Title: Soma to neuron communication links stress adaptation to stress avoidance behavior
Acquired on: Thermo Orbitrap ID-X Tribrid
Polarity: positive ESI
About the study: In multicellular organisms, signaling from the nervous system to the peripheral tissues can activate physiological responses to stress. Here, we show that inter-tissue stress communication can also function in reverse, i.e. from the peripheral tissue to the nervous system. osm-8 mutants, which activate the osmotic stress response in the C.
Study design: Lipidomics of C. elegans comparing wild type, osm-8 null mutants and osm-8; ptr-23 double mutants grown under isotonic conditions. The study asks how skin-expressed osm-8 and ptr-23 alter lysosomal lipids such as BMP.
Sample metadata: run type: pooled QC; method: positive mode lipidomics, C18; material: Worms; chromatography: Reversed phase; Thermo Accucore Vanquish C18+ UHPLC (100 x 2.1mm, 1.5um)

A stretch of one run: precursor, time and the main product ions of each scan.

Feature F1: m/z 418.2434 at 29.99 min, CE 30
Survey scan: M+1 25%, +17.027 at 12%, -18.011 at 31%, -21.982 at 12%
```text
(88.112 : 999)
(99.044 : 632)
(97.064 : 622)
(160.856 : 566)
```

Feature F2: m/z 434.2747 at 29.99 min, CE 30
```text
(88.112 : 999)
(74.096 : 820)
(397.335 : 717)
(101.009 : 619)
```

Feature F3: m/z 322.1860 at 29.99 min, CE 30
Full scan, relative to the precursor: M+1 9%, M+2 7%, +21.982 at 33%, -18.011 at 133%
```text
(99.044 : 999)
(111.080 : 928)
(148.917 : 866)
(85.873 : 821)
```

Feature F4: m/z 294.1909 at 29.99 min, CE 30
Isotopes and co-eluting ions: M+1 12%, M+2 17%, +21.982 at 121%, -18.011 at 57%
```text
(219.219 : 999)
```

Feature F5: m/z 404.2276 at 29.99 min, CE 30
```text
(88.112 : 999)
(214.789 : 447)
(175.210 : 426)
(97.065 : 410)
(72.085 : 401)
```

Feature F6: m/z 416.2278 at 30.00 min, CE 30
```text
(88.112 : 999)
(80.535 : 522)
(107.508 : 448)
(126.250 : 439)
(57.817 : 394)
(330.529 : 376)
(88.337 : 372)
```

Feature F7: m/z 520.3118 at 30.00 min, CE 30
```text
(88.112 : 999)
(325.707 : 633)
(286.689 : 602)
(505.575 : 559)
(102.128 : 494)
```

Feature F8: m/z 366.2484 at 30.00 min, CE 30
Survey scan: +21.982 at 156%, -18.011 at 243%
```text
(273.253 : 999)
(146.017 : 924)
(135.838 : 898)
(130.825 : 846)
```

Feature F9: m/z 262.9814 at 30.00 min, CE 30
```text
(104.992 : 999)
(127.076 : 268)
(79.538 : 169)
(73.438 : 168)
(56.525 : 160)
```
